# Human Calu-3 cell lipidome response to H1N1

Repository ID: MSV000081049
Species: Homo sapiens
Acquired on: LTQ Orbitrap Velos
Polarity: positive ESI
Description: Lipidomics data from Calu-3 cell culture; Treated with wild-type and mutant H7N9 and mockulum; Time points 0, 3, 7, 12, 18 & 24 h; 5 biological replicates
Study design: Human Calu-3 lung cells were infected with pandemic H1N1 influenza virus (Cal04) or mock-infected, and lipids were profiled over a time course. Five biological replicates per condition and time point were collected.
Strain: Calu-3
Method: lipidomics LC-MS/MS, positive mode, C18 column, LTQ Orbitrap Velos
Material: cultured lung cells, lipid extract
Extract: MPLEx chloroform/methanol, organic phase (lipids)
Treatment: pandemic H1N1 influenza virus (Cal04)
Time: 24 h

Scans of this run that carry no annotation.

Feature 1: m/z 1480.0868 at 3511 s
392.315|20
393.382|14
720.697|29
721.652|20
728.744|23
729.630|17
734.664|74
735.699|47
746.560|100
747.696|52
748.681|19
752.619|55
753.654|71
760.668|32
761.783|13
929.688|15
978.842|12
1001.848|19

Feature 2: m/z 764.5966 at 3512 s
184.060|100
185.023|68
185.963|5
246.212|12
469.082|9
561.672|9
584.794|14
602.314|4
640.902|24
641.685|13
745.180|21

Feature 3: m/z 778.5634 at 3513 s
91.053|9
93.069|11
95.084|13
105.068|8
107.084|9
119.084|11
121.100|11
133.099|11
184.071|11
203.176|9
294.312|14
320.326|13
361.269|33
387.284|100
389.299|39
392.287|18
415.314|9
418.302|14

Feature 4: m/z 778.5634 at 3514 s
361.300|17
364.254|10
386.263|3
387.264|31
389.391|15
390.331|33
392.284|100
393.341|5
394.352|2
415.439|6
418.309|88
464.455|3
637.587|78
735.647|2
760.613|48
761.661|2

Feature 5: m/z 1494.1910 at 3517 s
720.665|12
721.660|11
722.598|2
734.757|2
746.681|88
747.657|100
748.703|19
760.661|13
761.646|17
762.630|3
772.678|11
773.682|14
774.742|3
787.748|2
929.679|7
930.687|9
931.631|2
1434.270|6

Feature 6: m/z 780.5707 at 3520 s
356.368|5
387.389|5
388.391|6
392.322|16
393.317|9
394.378|9
419.278|11
420.280|6
490.476|8
587.925|4
588.686|5
599.968|3
600.709|100
602.586|11
618.650|25
639.933|8
721.494|61
762.595|16

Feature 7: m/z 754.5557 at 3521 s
91.053|20
93.069|14
95.084|21
105.068|16
119.084|23
121.100|14
129.053|19
133.099|16
203.176|29
204.180|20
294.311|20
295.315|25
361.269|64
362.272|100
363.275|60
392.287|25
393.290|38
394.292|22

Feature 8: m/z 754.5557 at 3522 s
361.284|17
362.263|25
363.293|11
365.407|2
390.328|5
392.297|77
393.302|100
394.299|43
613.605|8
735.582|20
736.603|25

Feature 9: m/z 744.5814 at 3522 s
184.046|100
184.971|3
505.347|4
603.642|12
605.548|12
683.749|6
686.593|5
744.575|4

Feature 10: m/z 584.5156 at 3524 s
259.006|100
359.978|90

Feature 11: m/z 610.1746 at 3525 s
149.043|20
167.053|4
221.081|32
225.039|3
239.091|14
266.995|6
281.047|17
285.006|35
299.057|21
344.972|6
355.065|100
400.979|14
415.031|10
418.989|8

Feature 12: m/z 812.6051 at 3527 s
184.096|100
198.019|6
418.377|5
488.223|5
489.193|16
586.572|11
605.811|10
606.714|8
629.790|12
689.577|26
690.601|13
752.774|63
753.596|99
769.648|7

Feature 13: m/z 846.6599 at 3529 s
184.021|23
478.506|5
612.730|4
614.897|5
661.391|7
663.529|8
685.010|10
685.641|4
723.512|10
748.487|10
786.723|14
787.566|57
819.728|5
828.700|9
846.670|100

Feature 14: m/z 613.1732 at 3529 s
149.043|20
221.081|25
222.081|19
223.077|15
239.091|11
282.047|9
283.044|10
286.005|11
287.003|9
299.057|10
300.058|14
301.054|12
355.065|42
356.065|87
357.063|100
358.063|96
403.977|11
418.028|14

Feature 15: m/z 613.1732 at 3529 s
221.124|3
222.005|3
281.063|3
282.108|5
283.102|3
284.052|5
355.076|33
356.072|72
357.051|77
358.145|100
372.149|5
373.162|6
374.099|6
418.075|2
580.149|14
595.639|2
596.292|7

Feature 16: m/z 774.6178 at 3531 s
184.045|100
185.076|29
186.063|10
414.392|2
481.352|2
633.617|10
731.585|39

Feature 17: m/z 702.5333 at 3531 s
339.307|26
364.274|100
390.331|4
392.303|9
684.585|14

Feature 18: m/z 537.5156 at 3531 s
111.028|4
113.048|8
123.160|3
127.128|10
137.058|6
141.139|27
151.183|3
155.148|19
169.178|17
183.221|7
221.244|5
225.234|34
281.273|100
313.270|2

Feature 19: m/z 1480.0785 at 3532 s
692.666|8
718.600|22
720.638|25
721.714|6
732.681|17
733.727|18
734.618|77
746.680|100
747.782|21
748.687|24
759.805|5
760.649|25
762.167|12
762.884|13
917.813|6
929.928|7
1421.322|7
1480.070|7

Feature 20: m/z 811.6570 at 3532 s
177.083|3
184.129|12
487.286|3
543.169|2
627.569|3
628.721|26
751.623|11
752.662|100
753.580|3
793.602|5

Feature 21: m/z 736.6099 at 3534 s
146.979|3
184.071|100
185.074|24
186.075|10
294.311|3
295.315|3
590.547|2

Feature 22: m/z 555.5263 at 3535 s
313.389|100
351.392|6
498.475|27
537.646|46
539.127|11

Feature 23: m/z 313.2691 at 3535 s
95.084|12
97.100|4
103.074|2
109.100|8
111.115|1
117.089|1
123.115|5
125.131|1
131.105|1
137.131|2
151.146|1
159.136|1
165.162|1
201.182|1
221.224|1
239.234|5
257.244|13
313.269|100

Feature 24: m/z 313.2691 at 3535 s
97.061|5
103.123|3
109.119|20
123.094|13
125.064|8
137.150|10
139.157|4
151.193|8
165.207|5
187.124|4
237.247|4
239.190|74
257.255|100
258.268|3

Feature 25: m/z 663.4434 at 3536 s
439.197|13
495.259|100
551.320|72
607.382|19

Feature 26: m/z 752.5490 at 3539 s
294.295|2
361.341|25
364.279|3
392.261|100
393.146|9
734.625|15

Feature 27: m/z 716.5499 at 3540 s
184.070|10
265.249|2
280.296|3
339.284|100
378.271|17

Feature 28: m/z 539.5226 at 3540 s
112.135|13
127.167|21
137.164|24
142.101|19
156.201|14
157.167|12
165.165|24
169.158|31
171.215|16
226.160|48
258.274|26
263.152|50
281.308|100
283.312|85
297.355|40
298.328|75
299.274|56
483.262|21

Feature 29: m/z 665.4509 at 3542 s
110.095|2
184.072|3
294.100|2
349.087|2
384.145|2
395.659|2
440.199|15
441.203|15
452.364|2
495.260|11
496.262|76
497.265|100
539.821|2
551.316|3
552.323|23
553.326|64
608.380|3
609.387|12

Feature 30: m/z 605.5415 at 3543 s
93.069|5
95.084|44
97.100|23
107.084|5
109.100|30
111.115|13
121.099|16
123.115|16
135.115|16
137.131|7
149.130|8
151.146|5
163.146|3
165.161|4
247.238|9
265.249|20
267.264|7
605.542|100

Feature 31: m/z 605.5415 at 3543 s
134.978|8
149.148|5
151.106|5
153.134|3
163.090|3
165.147|5
177.184|3
247.207|21
249.242|9
265.216|100
266.278|8
267.210|34
268.219|3
293.331|4
321.271|20
323.349|3
531.582|16
549.545|6

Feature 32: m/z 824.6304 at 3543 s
184.014|100
185.101|19
186.100|16
510.459|4
532.192|3
568.397|3
617.762|2
640.795|3
641.693|4
765.657|5
805.357|2

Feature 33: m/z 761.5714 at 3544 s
184.073|100
185.165|21
294.308|48
449.692|17
463.307|25
471.156|5
509.310|14
523.438|14
615.595|29
637.657|7

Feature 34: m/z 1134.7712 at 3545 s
331.259|10
377.372|8
630.781|8
648.856|15
768.599|8
836.561|5
976.835|7
1116.863|100
1117.933|5

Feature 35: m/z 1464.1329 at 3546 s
577.610|5
692.629|20
706.802|4
718.537|74
720.014|7
720.620|41
732.780|4
734.730|7
744.687|28
746.667|100
747.658|8
758.668|10
760.479|10
772.744|13
901.663|16
927.686|8
929.897|8
1405.381|5

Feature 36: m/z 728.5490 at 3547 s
95.084|6
97.100|3
107.084|2
109.100|5
121.099|3
123.115|3
135.115|3
161.130|3
263.233|3
266.281|2
273.254|3
294.311|8
337.269|100
339.284|27
364.256|5
365.300|23
390.272|5
392.287|18

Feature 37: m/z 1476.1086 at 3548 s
155.935|7
184.071|100
209.976|6
255.204|6
277.909|7
289.297|6
291.923|7
337.267|9
391.035|6
423.240|6
521.804|6
551.306|8
560.936|7
1185.090|9
1188.447|6
1209.391|6
1268.923|12
1297.630|10

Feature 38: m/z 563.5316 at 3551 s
121.131|6
123.072|4
135.010|13
149.142|7
151.134|4
163.211|10
177.184|7
191.154|11
193.218|8
195.174|4
205.206|17
219.237|10
233.178|6
263.208|5
281.192|18
289.352|52
297.237|13
307.317|100

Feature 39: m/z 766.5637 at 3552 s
91.053|4
93.069|6
95.084|8
107.084|5
109.100|4
119.084|5
121.100|9
133.099|4
135.115|5
146.980|10
184.071|83
185.074|10
186.075|11
280.296|14
378.272|20
389.300|100
668.464|4
707.488|6

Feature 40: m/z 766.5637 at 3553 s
183.925|5
247.177|3
264.318|24
340.082|4
345.307|12
346.086|6
378.384|30
483.300|4
499.240|9
505.379|6
586.529|100
587.175|8
589.062|4
604.659|22
625.507|3
668.767|9
707.552|21
723.665|4

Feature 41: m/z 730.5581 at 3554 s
107.083|4
184.070|100
287.999|4
337.269|39
338.272|55
339.277|30
340.288|20
341.290|8
365.301|13
366.303|24
367.305|17
392.285|8
393.286|9
394.298|5
589.546|40
605.517|7
655.960|3
730.567|5

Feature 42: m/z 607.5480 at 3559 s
95.084|61
96.088|23
97.100|33
98.103|14
107.084|9
109.100|42
110.103|18
111.115|17
121.100|21
122.103|12
123.115|19
124.119|9
135.115|20
136.118|10
149.130|10
265.249|8
266.252|14
607.549|100

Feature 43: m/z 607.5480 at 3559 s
135.101|8
137.111|6
149.159|7
151.133|5
247.224|10
248.238|19
249.200|9
265.243|70
266.219|100
267.291|61
268.330|25
269.240|16
322.247|15
323.375|11
325.350|7
532.635|5
533.589|29
551.586|8

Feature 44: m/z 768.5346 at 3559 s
163.939|3
184.043|5
441.276|3
588.704|3
605.591|3
627.668|22
645.705|4
709.592|63
725.598|100

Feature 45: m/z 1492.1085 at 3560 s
605.620|58
720.604|14
734.727|5
744.712|5
746.601|100
747.564|8
759.859|2
760.812|12
772.741|31
773.748|7
786.724|6
903.879|3
929.780|5
930.808|3
955.457|3
1433.338|6

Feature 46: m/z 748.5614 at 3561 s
184.006|20
184.993|4
605.613|9
606.624|13
607.592|100
608.292|2

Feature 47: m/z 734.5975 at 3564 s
183.981|100
185.220|2
294.277|2
523.537|2
588.300|3
589.612|11
610.693|2
611.605|10
716.506|2

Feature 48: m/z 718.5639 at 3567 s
184.096|100
186.968|3
339.374|3
378.299|3
387.061|3
419.265|3
464.243|4
478.485|4
480.483|4
482.258|4
535.494|3
556.636|3

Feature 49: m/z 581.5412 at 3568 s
211.001|3
239.229|13
269.164|6
313.186|3
339.400|8
469.233|5
483.389|10
525.263|100
526.138|12
535.266|15
554.281|12
563.864|20
565.378|13

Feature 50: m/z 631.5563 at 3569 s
93.069|14
95.084|77
97.100|46
107.084|17
109.100|54
111.115|24
121.099|49
123.115|26
135.115|48
137.131|11
149.130|27
151.146|7
163.146|11
247.238|12
265.249|26
275.269|9
293.280|26
631.556|100

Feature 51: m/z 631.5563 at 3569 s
135.049|7
149.094|7
163.156|5
165.154|4
209.007|4
247.310|14
251.234|5
265.181|88
275.279|21
293.248|100
321.252|16
331.266|9
349.299|49
351.272|5
539.501|4
557.589|31
575.604|12
613.561|16

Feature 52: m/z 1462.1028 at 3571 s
133.046|6
175.130|5
184.071|100
217.199|6
220.039|6
229.822|6
434.858|5
466.785|5
605.541|35
654.463|5
755.781|6
882.456|6
897.049|5
1263.248|9
1269.299|7
1298.006|14
1338.150|7
1380.451|5

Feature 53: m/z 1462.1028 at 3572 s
485.291|35
605.748|100
681.585|22
683.788|54
690.612|60
703.498|20
715.688|25
716.553|8
718.597|84
719.449|18
746.665|95
756.629|50
770.714|58
786.753|33
983.050|39
1064.956|60

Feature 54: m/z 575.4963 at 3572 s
93.069|20
95.084|100
97.100|33
107.084|21
109.100|65
111.115|11
121.100|44
123.115|36
135.115|37
137.131|20
147.115|8
149.130|19
151.146|9
161.130|8
163.146|13
175.146|8
263.233|28
575.495|57

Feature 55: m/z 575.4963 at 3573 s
135.036|12
161.114|6
189.125|6
231.043|7
237.172|8
239.272|24
245.232|22
263.233|42
279.267|6
293.358|7
313.313|31
319.226|100
321.400|16
339.360|19
373.268|7
483.536|14
519.597|7
557.646|14

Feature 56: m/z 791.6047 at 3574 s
124.998|3
184.070|100
185.074|33
186.075|24
187.078|3

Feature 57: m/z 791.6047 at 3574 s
183.967|100
184.973|30
186.193|24
187.020|3
385.159|3
406.333|11
407.464|4
442.441|3
492.439|5
605.650|3
606.642|8
611.695|15
628.659|4
732.701|4
748.510|2
749.437|6

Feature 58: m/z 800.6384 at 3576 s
184.031|100
185.140|34
475.245|10
476.249|15
489.328|31
490.364|18
503.280|12
504.213|8
507.292|4
533.216|2
535.384|13
536.372|9
564.444|6
607.169|8
681.573|5
757.500|38

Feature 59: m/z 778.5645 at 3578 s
91.053|8
93.069|8
95.084|9
105.068|6
107.084|7
109.100|4
119.084|10
121.100|8
131.084|4
133.099|5
135.115|3
145.099|4
146.980|4
159.114|3
184.070|11
294.311|22
387.284|100
392.287|23

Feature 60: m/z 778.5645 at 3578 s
294.304|3
312.282|3
387.272|40
392.310|100
418.355|3
420.327|2
654.699|8
735.471|6
760.681|29
